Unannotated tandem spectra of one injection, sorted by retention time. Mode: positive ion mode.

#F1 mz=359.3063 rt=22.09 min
67.0539;13.2
69.0692;19.6
71.0848;100.0
81.0681;54.6
83.0855;30.0
85.0667;6.8
85.1012;67.7
89.0584;9.0
95.0846;81.3
96.0875;10.2
97.0999;36.0
99.1185;16.4
109.1013;33.1
111.1138;15.3
113.1302;10.9
123.1160;15.0
137.1289;11.3
151.1523;8.4
267.2670;15.7
285.2846;9.2
341.3014;23.6
342.3039;7.6

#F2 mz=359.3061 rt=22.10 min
57.0687;11.5
67.0548;19.0
69.0693;28.7
71.0848;100.0
81.0687;61.6
83.0862;34.4
85.1024;50.6
95.0848;84.3
96.0899;9.7
97.1013;42.8
99.1148;16.6
109.1012;32.5
110.1036;6.3
111.1171;21.9
123.1169;22.1
127.1450;7.1
137.1328;8.7
151.1474;14.2
249.2534;8.4
267.2668;26.8
285.2811;8.2
341.3021;24.4

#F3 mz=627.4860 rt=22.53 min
145.0976;7.6
149.1295;8.2
159.1136;14.8
163.1432;7.3
179.1728;6.7
207.1712;9.9
215.1789;6.9
257.2344;8.2
271.2396;16.9
275.2398;24.2
276.2369;10.0
277.2420;7.7
285.2217;22.0
286.2238;7.3
303.2295;100.0
304.2300;22.2
321.2459;11.3
591.4700;12.3
592.4786;7.8
607.4755;8.4
609.4740;15.4
610.4911;16.1

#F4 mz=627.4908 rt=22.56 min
119.0953;8.2
147.1175;9.3
149.1316;9.1
159.1153;13.6
177.1231;7.3
213.1642;12.3
257.2255;18.8
267.2070;7.4
271.2398;26.0
275.2361;42.9
276.2422;9.1
285.2238;16.1
286.2263;8.7
289.2583;7.3
303.2292;100.0
304.2299;13.8
321.2471;9.2
591.4798;16.2
592.4743;11.7
609.4796;23.7
610.4948;11.1
611.4688;7.4

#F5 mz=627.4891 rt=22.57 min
119.0869;7.3
135.0828;7.3
145.0990;10.2
147.1210;7.7
149.1351;7.0
159.1199;15.2
177.1276;10.3
211.0087;9.8
213.1652;10.0
257.2250;15.2
271.2426;26.5
272.2445;7.7
275.2346;35.4
285.2246;15.6
289.2457;8.9
303.2299;100.0
304.2331;14.0
321.2441;15.3
591.4727;12.6
591.5331;10.4
609.4798;22.5
610.4807;18.4

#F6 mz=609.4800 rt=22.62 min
81.0687;11.8
107.0858;14.0
109.1002;11.7
135.1179;13.5
147.1158;17.0
149.1309;47.1
163.1464;42.5
189.1655;12.6
191.1820;11.2
213.1670;16.1
267.2069;14.2
271.2438;40.7
275.2343;58.6
276.2345;11.2
285.2185;46.5
289.2632;13.4
301.2286;13.9
303.2285;100.0
304.2342;24.8
321.2379;14.4
591.4699;31.2
609.4819;36.4

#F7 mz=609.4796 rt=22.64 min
95.0876;13.8
107.0827;18.4
109.1037;11.3
121.0999;14.5
135.1169;9.0
147.1169;11.8
149.1270;29.0
161.1320;14.1
163.1481;31.2
164.1480;9.7
189.1599;18.3
257.2240;14.8
271.2391;34.7
275.2348;33.8
285.2217;24.4
289.2532;9.4
303.2296;100.0
304.2342;24.1
305.2420;9.8
321.2394;22.1
591.4722;26.1
609.4772;39.1

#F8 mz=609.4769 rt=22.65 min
107.0860;10.9
109.1007;19.1
121.0993;13.0
149.1305;20.9
161.1343;22.3
163.1479;46.1
189.1630;12.2
257.2255;18.7
271.2417;24.7
275.2370;46.4
276.2372;16.1
285.2160;34.1
287.2394;12.5
289.2482;15.2
301.2177;13.8
303.2305;100.0
304.2359;27.8
305.2430;12.0
321.2427;23.4
591.4682;27.0
592.4811;14.6
609.4785;43.9

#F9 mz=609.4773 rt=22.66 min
121.0998;12.7
125.0936;14.9
135.1151;14.9
149.1320;40.3
159.1171;18.8
163.1466;43.0
173.1324;12.5
177.1584;12.3
257.2251;16.8
271.2438;31.9
272.2413;12.2
275.2330;39.5
285.2203;23.6
285.2579;14.9
289.2451;19.0
301.2128;12.2
303.2286;100.0
304.2312;21.8
321.2449;34.8
591.4725;27.3
592.4902;14.3
609.4832;33.4

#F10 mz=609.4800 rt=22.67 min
81.0705;12.6
95.0849;18.3
135.1185;12.7
147.1115;15.1
149.1303;44.4
159.1165;12.9
161.1276;14.4
163.1468;28.5
177.1622;19.9
187.1446;12.4
257.2257;22.1
271.2403;54.3
275.2369;49.7
285.2186;25.9
289.2579;16.2
301.2143;14.1
303.2272;100.0
304.2355;17.8
321.2401;15.7
591.4733;25.4
592.4570;14.4
609.4819;45.4

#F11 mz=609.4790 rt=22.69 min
81.0701;14.4
95.0820;13.3
109.1020;15.8
135.0806;12.2
149.1312;50.2
159.1141;12.7
161.1302;19.1
163.1481;49.1
257.2255;26.1
271.2445;31.6
275.2328;53.3
285.2188;16.8
289.2712;15.8
301.2129;19.6
303.2307;100.0
304.2372;23.6
321.2325;28.1
321.2772;17.6
591.4722;32.1
592.4834;16.9
593.4938;13.8
609.4808;44.9

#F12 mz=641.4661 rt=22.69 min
109.0998;8.5
143.1055;7.0
149.1317;6.7
161.1308;7.5
189.0809;6.2
257.2169;6.8
267.2050;11.5
275.2358;27.6
276.2447;6.7
285.2173;15.7
286.2212;7.5
287.2330;7.0
303.2299;100.0
304.2296;23.7
319.2383;11.3
321.2394;51.7
322.2431;13.4
605.4510;6.0
607.4705;8.1
608.4387;7.6
625.4767;23.2
626.4910;7.5

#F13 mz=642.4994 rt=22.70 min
119.0858;6.5
133.1023;7.8
177.1267;9.0
213.1673;8.1
229.1909;7.2
257.2228;11.5
257.2622;8.7
267.2132;9.7
271.2386;6.2
275.2307;19.2
276.2297;8.4
285.2175;16.6
303.2334;100.0
304.2309;25.5
305.2325;6.8
321.2386;45.8
322.2485;11.3
335.2249;9.9
591.4852;7.7
607.4312;6.5
625.4706;19.2
626.5014;15.4

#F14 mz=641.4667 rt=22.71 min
95.0813;6.7
163.1458;6.1
179.1426;9.4
214.1616;7.8
257.2214;8.4
269.2314;7.8
275.2335;22.2
276.2382;8.3
285.2210;18.8
287.2269;8.6
303.2295;100.0
304.2277;28.2
305.2511;6.1
319.2242;7.0
321.2463;44.2
322.2464;7.5
336.2256;6.8
591.5605;6.1
607.4716;7.8
625.4743;15.2
625.4987;14.7
626.6417;6.6

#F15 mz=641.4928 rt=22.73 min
99.0788;4.6
135.1205;4.8
137.1346;8.3
145.1028;7.9
161.1300;8.3
205.1935;4.6
212.1554;5.0
257.1790;5.0
271.2491;5.1
273.2400;4.5
274.2468;4.5
275.2357;25.7
285.2191;13.0
303.2281;100.0
304.2322;12.0
305.2369;9.6
321.2376;47.6
322.2339;10.0
607.4671;4.8
624.4677;5.2
625.4878;16.8
625.5943;6.8

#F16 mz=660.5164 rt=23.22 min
95.0570;8.0
173.1491;8.2
269.2222;10.3
273.2337;8.5
275.2403;10.3
285.2258;14.3
291.2260;8.5
303.2288;41.6
304.2363;9.1
305.2430;9.4
321.2392;13.7
322.2483;10.1
579.4695;10.6
580.4838;8.2
607.4691;59.6
608.4731;46.3
609.4924;8.7
625.4813;100.0
626.4724;31.4
626.5850;12.1
627.4928;14.5
642.4838;7.9

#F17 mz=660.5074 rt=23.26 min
269.2278;15.1
275.2397;11.5
285.2202;19.4
287.2289;9.6
291.2260;8.4
301.2116;7.4
303.2308;31.3
304.2429;17.5
321.2415;20.6
322.2446;8.1
551.4401;8.2
552.4611;7.6
579.4887;10.4
580.4926;7.1
589.4517;9.9
607.4681;50.6
608.4971;25.6
609.4726;8.3
625.4852;100.0
625.6791;7.0
626.4894;41.8
627.4766;16.1

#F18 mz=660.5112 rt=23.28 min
95.0470;19.2
95.0865;7.9
149.1307;8.9
177.1242;8.1
257.2257;7.9
269.2318;14.3
270.2270;8.6
275.2313;9.6
285.2226;15.2
303.2308;56.2
304.2391;17.4
305.2319;17.4
321.2412;29.4
322.2457;11.4
579.4844;11.0
589.4553;14.6
607.4786;75.7
608.4724;44.9
609.5315;8.9
625.4865;100.0
626.4852;57.0
627.4787;12.3

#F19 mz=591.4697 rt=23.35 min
135.0845;11.0
145.1017;10.3
147.1157;13.3
149.1313;9.8
159.1174;36.2
161.1267;9.1
163.1072;11.5
173.1273;11.0
213.1553;10.8
257.2280;16.2
258.2455;9.0
267.2069;11.0
271.2410;20.9
275.2334;45.1
276.2340;13.3
285.2236;41.7
286.2195;12.6
303.2312;100.0
304.2298;29.3
321.2317;11.8
574.4496;9.2
591.4726;15.7

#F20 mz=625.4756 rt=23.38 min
119.0909;10.7
135.0808;17.0
147.1150;9.2
175.1120;21.2
176.1236;10.3
177.1188;11.7
217.1932;9.2
257.2238;27.4
269.2329;11.2
275.2396;27.7
285.2195;39.1
286.2847;9.1
287.2320;26.0
288.2477;11.0
303.2313;100.0
304.2345;17.7
305.2443;19.7
321.2412;18.0
607.4714;31.6
608.4855;18.2
609.4678;14.0
623.4593;10.8

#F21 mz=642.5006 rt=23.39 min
109.1017;8.7
119.0810;12.2
161.1301;7.9
175.1109;15.7
231.1676;6.3
257.2210;9.5
275.2378;33.7
276.2389;10.6
285.2216;18.6
287.2338;34.0
288.2358;11.3
303.2309;100.0
304.2342;27.2
305.2448;16.9
321.2433;23.4
589.4634;7.6
607.4722;29.2
608.4675;14.0
609.4672;8.4
625.4895;12.4
625.5577;6.7
626.4690;11.6

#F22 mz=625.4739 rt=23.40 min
147.1167;9.7
159.1171;15.9
175.1108;27.1
187.1477;10.0
203.1766;10.5
213.1572;12.7
217.1913;11.0
231.1736;16.1
231.2136;10.7
257.2216;20.9
269.2164;10.0
275.2328;60.6
277.2499;13.5
285.2193;23.0
287.2408;27.3
289.2364;9.1
303.2294;100.0
304.2403;12.2
305.2439;39.3
607.4636;20.9
608.4588;18.4
625.4679;10.5

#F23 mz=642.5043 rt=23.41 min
149.1364;8.1
159.1176;8.0
175.1100;13.9
213.1628;11.4
215.1782;9.0
257.2247;11.3
267.2059;8.2
275.2343;37.1
276.2403;9.3
285.2267;26.9
286.2275;8.7
287.2368;26.0
289.2351;9.1
303.2279;100.0
304.2336;25.1
305.2358;8.8
319.2346;8.1
321.2471;19.2
607.4653;54.8
608.4728;23.7
609.4771;9.3
625.4774;21.2

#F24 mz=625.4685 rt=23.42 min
109.1006;12.6
135.0791;22.1
159.1145;8.8
161.1376;13.0
163.1444;16.8
173.1303;10.2
175.1115;18.0
179.1840;9.3
189.1613;10.9
257.2187;17.8
275.2363;35.0
285.2180;23.8
286.2303;21.7
287.2344;35.4
303.2315;100.0
304.2308;21.8
305.2445;41.7
307.2449;12.3
321.2383;10.0
589.4507;14.0
607.4695;32.0
608.4622;17.8

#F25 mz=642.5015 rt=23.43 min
127.1067;7.6
135.0777;8.8
147.1181;6.8
175.1135;26.6
201.1606;7.3
257.2213;10.0
275.2307;25.3
285.2251;27.8
287.2370;32.5
288.2387;9.1
301.2119;7.5
303.2314;100.0
304.2330;24.8
305.2467;17.9
319.2299;7.0
321.2426;26.1
589.4703;9.5
605.5028;7.4
607.4711;40.9
608.4697;18.7
609.4700;9.5
625.4811;11.5

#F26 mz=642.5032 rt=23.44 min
109.0983;12.6
149.1300;14.2
161.0932;13.5
163.1646;12.5
175.1133;28.1
203.1826;10.0
213.1680;11.0
267.2404;13.4
269.2224;11.1
275.2398;24.3
285.2198;38.3
287.2391;32.5
289.2510;10.1
301.2078;13.1
303.2271;100.0
304.2314;24.8
305.2375;26.4
321.2381;36.5
607.4684;50.9
608.4852;17.3
625.4854;13.7
626.4860;11.9

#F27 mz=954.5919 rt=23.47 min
77.0520;7.2
109.1019;8.2
163.0579;12.1
177.1540;6.6
243.2061;5.6
261.2193;8.1
273.2017;5.7
277.2087;5.7
333.2522;8.7
334.2450;7.0
335.2580;48.7
337.2823;16.1
338.2873;6.9
338.3316;5.9
543.3743;5.5
557.4673;5.5
595.4705;15.4
596.4677;8.2
613.4742;100.0
614.4828;59.1
615.4365;7.7
615.4960;7.8

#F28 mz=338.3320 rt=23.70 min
69.0688;72.9
71.0854;36.7
81.0689;48.3
83.0851;100.0
85.0995;30.2
86.0569;19.2
93.0693;18.6
95.0860;46.5
97.0646;23.3
97.1005;83.0
100.0748;36.5
107.0844;25.3
109.1012;25.9
111.0783;22.5
111.1156;42.3
114.0898;49.7
121.1021;28.2
125.1297;20.4
128.1096;22.6
135.1171;30.1
142.1216;16.7
149.1307;18.1

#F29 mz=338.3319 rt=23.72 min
69.0693;59.4
71.0853;38.8
81.0692;30.3
83.0851;100.0
85.1011;18.8
86.0587;19.0
93.0698;18.5
95.0852;39.3
97.0638;21.5
97.1006;72.5
100.0743;36.8
107.0856;20.3
109.1003;26.7
111.0801;24.1
111.1160;33.5
114.0912;41.4
121.1005;30.3
123.1157;15.3
125.0951;13.4
128.1067;16.4
135.1159;28.7
149.1305;20.5

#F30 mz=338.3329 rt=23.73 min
67.0526;20.0
69.0694;100.0
71.0844;45.8
81.0696;45.7
83.0852;96.1
85.1003;33.3
93.0687;19.6
95.0845;53.3
97.0626;28.6
97.1001;97.1
100.0749;41.5
107.0846;19.4
109.1000;37.0
111.0814;29.1
111.1158;37.1
114.0912;49.9
121.1016;37.4
125.0944;25.0
128.1065;29.2
135.1148;39.8
139.1105;18.7
149.1315;26.5

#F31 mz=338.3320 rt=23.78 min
67.0524;13.5
69.0693;67.8
71.0846;34.0
81.0689;32.6
83.0849;100.0
85.0999;28.9
86.0599;20.6
95.0850;37.0
97.0648;19.3
97.1010;87.1
100.0747;32.6
107.0855;15.9
109.1015;19.3
111.0806;15.6
111.1172;36.4
114.0923;29.3
121.1014;19.8
125.0950;19.1
128.1061;19.0
135.1163;18.9
142.1233;15.9
149.1319;17.7

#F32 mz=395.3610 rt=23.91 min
95.0855;7.2
107.0833;5.7
109.1037;5.2
111.1171;7.9
123.1155;7.4
133.0968;7.4
145.1047;5.5
147.1168;5.6
159.1202;9.5
201.1666;6.4
243.2454;5.4
293.1987;5.2
376.2563;100.0
377.2625;94.8
378.2617;10.4
378.3022;10.3
395.3606;13.2

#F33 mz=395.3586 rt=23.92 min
69.0705;6.7
71.0869;7.5
79.0686;5.8
81.0693;13.1
95.0900;7.4
145.0996;14.6
147.1221;11.2
148.1183;7.5
157.0989;8.4
159.1120;15.2
161.1301;5.3
174.1772;7.5
213.1579;5.0
376.2575;100.0
377.2609;64.1
378.2654;13.2
395.3549;8.2

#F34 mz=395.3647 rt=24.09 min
81.0685;18.0
83.0868;9.1
97.1017;6.3
105.0703;9.3
109.1103;6.3
111.1171;8.3
123.1161;9.3
133.0985;11.0
145.0985;16.0
146.1014;7.5
147.1134;19.6
151.1402;10.9
159.1202;6.7
161.1376;7.5
173.1544;6.8
186.1516;5.8
293.2119;6.0
325.2694;6.0
376.2577;100.0
376.3903;9.0
377.2568;67.1
378.2711;12.6

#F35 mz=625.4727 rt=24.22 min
109.1003;14.3
133.0985;10.0
149.1255;10.9
217.1925;21.6
257.2219;11.4
257.2552;11.1
269.2269;12.0
275.2342;31.1
285.2130;23.9
286.2267;10.0
287.2365;16.7
303.2330;100.0
304.2332;28.4
305.2441;10.8
321.2457;12.8
525.4134;9.1
537.4387;25.1
563.4473;14.2
589.4478;18.2
607.4863;55.6
608.4761;20.4
609.4694;10.5

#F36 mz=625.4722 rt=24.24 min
95.0467;11.6
95.0856;9.4
109.1016;14.9
119.0834;10.4
145.1019;9.6
147.1158;12.9
215.1788;15.1
217.1886;23.0
243.2089;8.8
257.2245;13.5
269.2202;16.8
275.2384;30.9
285.2209;26.3
287.2379;10.8
303.2294;100.0
304.2331;21.1
305.2464;14.2
321.2470;11.3
537.4185;15.8
607.4674;39.5
608.4724;15.1
609.4931;18.6

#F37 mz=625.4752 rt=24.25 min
95.0833;13.9
217.1913;28.0
231.2040;12.3
243.2089;15.4
257.2262;11.5
269.2341;15.7
275.2359;51.4
285.2177;41.2
286.2243;12.2
287.2289;11.9
303.2309;100.0
304.2340;17.9
321.2433;14.5
537.4203;13.9
538.4382;11.2
563.4381;14.8
589.4550;16.3
607.4664;58.4
608.4659;35.4
609.4825;39.0
609.5807;11.6
625.4845;11.2

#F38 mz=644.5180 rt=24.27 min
147.1176;11.4
159.1163;11.6
161.1344;10.0
163.1154;8.6
229.2048;6.6
257.2267;9.4
271.2390;11.2
275.2344;20.7
276.2413;7.2
285.2173;20.8
289.2498;16.7
289.3163;7.9
303.2324;59.6
304.2382;19.7
307.2701;10.8
319.2295;8.4
321.2360;22.0
322.2466;6.4
591.4781;32.7
592.4703;10.5
609.4847;100.0
610.4931;49.7

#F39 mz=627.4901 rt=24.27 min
97.0998;11.5
135.0746;11.6
159.1168;28.1
177.1263;12.1
257.2186;15.9
271.2460;13.4
275.2344;51.4
276.2417;13.1
285.2202;25.1
289.2507;12.6
289.2905;11.9
303.2289;100.0
304.2339;33.5
305.2689;11.9
321.2459;13.3
537.4186;13.5
591.4775;19.5
592.5018;12.8
608.4752;20.9
609.4893;87.7
610.4866;44.7
625.4412;13.6

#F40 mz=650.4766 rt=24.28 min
164.0905;10.4
345.2749;9.6
349.2788;9.8
650.4859;100.0

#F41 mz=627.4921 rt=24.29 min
149.1302;11.5
161.1367;12.1
163.1060;13.9
177.1276;14.9
177.1578;11.2
257.2215;23.2
269.2199;14.6
271.2386;21.4
275.2333;56.3
285.2205;31.6
289.2456;22.1
303.2314;97.4
304.2281;40.3
307.2519;18.2
321.2370;18.2
591.4734;29.2
592.4745;13.6
607.4638;16.3
608.4732;13.3
609.4810;100.0
610.4879;58.8
611.4868;11.1

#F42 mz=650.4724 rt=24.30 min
207.1362;10.0
648.5169;10.4
650.4742;100.0

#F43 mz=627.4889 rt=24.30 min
81.0692;8.2
119.0882;6.1
135.0750;7.2
145.0994;6.3
147.1138;7.3
159.1132;9.7
173.1309;6.4
175.1471;6.3
257.2199;17.2
271.2441;12.2
275.2330;37.9
285.2240;16.3
287.2336;7.5
289.2543;15.3
303.2361;53.4
304.2341;15.2
321.2346;16.3
591.4615;16.7
592.4737;8.1
609.4835;100.0
610.4952;41.6
611.4826;7.0

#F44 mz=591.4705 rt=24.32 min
95.0931;7.8
119.0846;7.4
133.1022;9.1
145.0975;9.5
147.1141;10.5
159.1168;35.9
163.1444;8.0
173.1298;8.6
187.1463;10.2
189.1545;8.0
203.1731;7.8
213.1825;7.8
257.2237;23.3
271.2433;13.5
272.2522;9.8
275.2347;42.1
276.2445;10.2
285.2180;30.8
303.2309;100.0
304.2375;19.3
305.2550;8.9
591.4635;16.8

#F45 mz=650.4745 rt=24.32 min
635.4807;4.9
635.7374;5.9
644.1166;5.3
648.4523;9.3
648.5232;4.7
650.4777;100.0

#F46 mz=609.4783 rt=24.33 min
135.0801;9.0
159.1162;17.6
161.1331;8.8
175.1112;8.4
177.1243;11.7
179.1498;9.9
205.1568;12.7
213.1664;9.6
257.2189;16.2
267.2107;12.7
271.2423;11.9
275.2319;31.8
285.2222;34.0
286.2213;9.9
289.2528;10.3
301.2013;8.2
303.2303;100.0
304.2323;19.6
321.2383;16.1
591.4777;11.7
592.4867;10.0
609.4846;58.9

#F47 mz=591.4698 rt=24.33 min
119.0851;8.0
145.1016;12.9
149.1293;6.3
159.1152;52.0
160.1223;8.8
161.1313;10.6
173.1304;8.4
187.1496;9.0
205.1619;8.1
207.1440;6.1
213.1653;6.3
257.2225;16.8
267.2089;8.0
269.2185;6.4
271.2379;21.9
275.2380;30.8
276.2351;8.6
285.2193;27.3
286.2198;11.6
303.2296;100.0
304.2344;35.2
321.2479;13.7

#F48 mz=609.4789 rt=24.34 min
81.0683;8.0
135.0791;16.0
147.1132;9.0
159.1171;15.5
161.1314;13.8
163.1474;8.2
173.1261;8.0
177.1255;9.0
203.1780;8.2
257.2258;10.9
267.2093;8.5
271.2398;9.2
275.2338;61.5
276.2430;11.4
285.2199;33.2
289.2513;20.5
303.2327;100.0
304.2294;31.9
307.2567;7.6
321.2426;9.5
591.4649;13.4
609.4841;74.7

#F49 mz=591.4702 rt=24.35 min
119.0834;7.5
135.0795;7.1
145.0992;10.3
147.1147;9.0
159.1164;47.9
160.1159;7.2
161.1273;6.6
173.1316;10.2
177.1237;5.8
187.1490;7.0
213.1654;8.5
257.2269;13.7
267.2106;9.0
271.2439;16.3
275.2372;42.3
276.2355;7.0
285.2208;33.0
286.2200;6.0
303.2291;100.0
304.2344;22.0
321.2401;10.5
591.4691;5.7

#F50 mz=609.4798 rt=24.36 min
81.0699;6.2
135.0808;9.0
147.1165;6.9
149.1322;6.3
159.1181;12.9
161.1296;9.6
187.1477;7.0
257.2244;19.1
267.2135;7.8
271.2412;12.8
275.2374;41.6
276.2364;10.7
285.2201;31.8
286.2277;7.5
289.2518;10.1
303.2302;100.0
304.2363;15.5
307.2576;9.1
321.2466;11.6
591.4657;15.9
592.4793;6.5
609.4843;70.4

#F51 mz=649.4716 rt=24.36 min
647.4559;3.0
649.4745;100.0

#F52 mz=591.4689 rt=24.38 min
119.0847;8.4
145.0993;8.9
147.1159;7.3
159.1165;45.5
161.1310;8.8
173.1295;8.5
177.1259;4.5
187.1480;5.1
213.1646;11.0
231.1968;4.3
257.2252;19.0
267.2115;8.4
271.2404;13.4
275.2356;48.6
276.2407;9.5
285.2195;31.6
286.2209;8.5
303.2305;100.0
304.2333;19.6
305.2422;4.5
321.2397;15.4
591.4742;6.7

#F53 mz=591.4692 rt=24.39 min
81.0682;4.4
119.0837;9.7
145.1009;9.8
147.1149;7.4
159.1161;51.6
160.1189;6.2
161.1308;8.8
173.1338;6.6
177.1269;5.1
187.1497;6.2
203.1765;5.7
205.1566;4.8
213.1621;10.6
257.2275;11.5
271.2441;13.0
275.2363;49.7
276.2416;9.5
285.2203;23.7
286.2199;7.9
303.2302;100.0
304.2327;23.1
321.2411;16.8

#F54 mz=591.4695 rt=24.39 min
119.0855;5.4
145.1034;6.0
149.1283;6.4
159.1159;47.6
160.1200;7.3
161.1319;5.7
173.1335;6.9
175.1458;5.6
187.1460;7.6
213.1642;7.6
257.2251;16.5
267.2136;7.1
271.2380;17.8
275.2358;44.7
276.2409;12.4
285.2195;28.8
286.2288;6.4
303.2312;100.0
304.2347;18.4
321.2452;12.3
573.4612;5.8
591.4756;7.9

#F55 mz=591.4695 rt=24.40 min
119.0860;5.3
145.0980;8.8
147.1158;5.7
159.1155;43.4
160.1202;4.0
161.1318;6.2
173.1327;8.8
177.1237;4.6
187.1467;5.5
213.1630;8.7
257.2249;13.2
267.2099;7.0
271.2384;11.4
275.2355;37.9
276.2411;8.9
285.2214;27.1
286.2192;11.0
303.2317;100.0
304.2361;19.8
321.2453;11.6
573.4717;4.0
591.4725;6.9

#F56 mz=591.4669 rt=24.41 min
81.0711;4.0
119.0866;6.2
135.0828;3.8
145.1001;5.9
149.1311;4.1
159.1174;40.5
160.1173;5.4
161.1308;6.4
173.1300;8.1
187.1481;4.2
201.1634;3.7
213.1610;7.5
257.2246;17.3
267.2118;6.4
271.2394;12.2
275.2357;35.5
276.2368;7.5
285.2212;26.4
286.2230;5.7
303.2317;100.0
304.2354;19.0
321.2434;10.6

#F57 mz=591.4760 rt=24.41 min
81.0708;4.8
119.0857;7.3
135.0799;4.7
145.0999;8.8
147.1178;6.4
159.1173;40.5
161.1323;5.3
173.1320;7.8
205.1519;6.9
213.1622;8.6
257.2243;14.5
267.2061;6.0
271.2427;15.2
272.2453;5.4
275.2343;48.5
276.2415;7.5
285.2162;32.8
286.2190;5.9
303.2303;100.0
304.2350;24.4
321.2476;10.0
591.4717;6.2

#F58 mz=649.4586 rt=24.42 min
324.2660;37.4
344.2332;36.0
642.9678;35.4
647.4678;100.0

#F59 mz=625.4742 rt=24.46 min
95.0816;21.3
119.0845;14.6
147.1147;13.2
149.1346;12.3
161.0958;11.7
163.1123;12.2
213.1606;22.6
257.2277;15.7
269.2223;22.5
275.2368;45.9
285.2167;40.8
287.2401;17.6
303.2327;100.0
304.2328;33.7
305.2437;23.0
321.2336;14.9
549.4182;13.4
579.4620;17.6
589.4596;13.7
607.4637;47.5
608.4785;17.7
625.4790;18.0

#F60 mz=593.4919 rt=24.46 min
119.0823;15.1
135.1168;12.2
145.0974;17.8
149.1326;30.2
159.1133;45.7
160.1221;12.4
161.1341;10.0
163.1483;25.3
215.1782;9.7
257.2279;27.5
269.2230;10.1
271.2481;22.8
273.2527;12.3
275.2353;39.0
285.2191;26.8
286.2251;17.6
287.2339;22.3
303.2311;100.0
304.2322;34.5
305.2315;14.4
591.4572;11.6
593.4909;24.5

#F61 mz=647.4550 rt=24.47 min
163.1524;5.2
236.1996;5.4
237.2140;10.4
243.2161;4.5
265.2126;12.4
269.2212;4.9
287.2405;5.4
291.1957;4.8
304.2444;5.2
305.2442;7.7
323.2566;24.1
324.2551;6.5
327.1836;4.6
343.2437;5.6
343.2894;6.2
566.7010;4.9
593.4854;6.0
645.4354;8.7
645.4841;7.0
647.4601;100.0

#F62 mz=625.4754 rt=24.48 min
135.0790;9.6
147.1149;13.8
149.1282;10.4
161.1322;11.6
173.1324;9.4
185.1296;8.9
213.1618;15.9
257.2280;15.2
259.2390;8.6
269.2258;21.1
275.2337;38.7
276.2398;10.8
285.2222;23.3
286.2202;8.6
287.2334;23.3
303.2314;100.0
304.2339;19.8
305.2469;13.2
321.2383;16.0
607.4734;32.3
608.4652;22.4
625.4839;14.7

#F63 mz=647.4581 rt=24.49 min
109.0938;3.8
237.2192;10.1
265.2229;4.7
266.2173;4.1
279.2227;3.6
287.2361;4.5
302.2152;4.2
305.2430;6.2
305.2866;6.3
323.2574;26.5
323.3481;3.7
324.2495;5.8
343.2247;8.5
344.1956;3.5
345.2543;3.4
530.7557;3.9
593.4999;4.5
611.4802;3.2
645.4317;5.0
645.5607;3.4
647.4638;100.0

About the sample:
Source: Eremophila verticillata
Instrument: micrOTOF-Q II
Sample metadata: material: leaf extract; setting: southwestern temperate; phylogenetic clade: h3
Project: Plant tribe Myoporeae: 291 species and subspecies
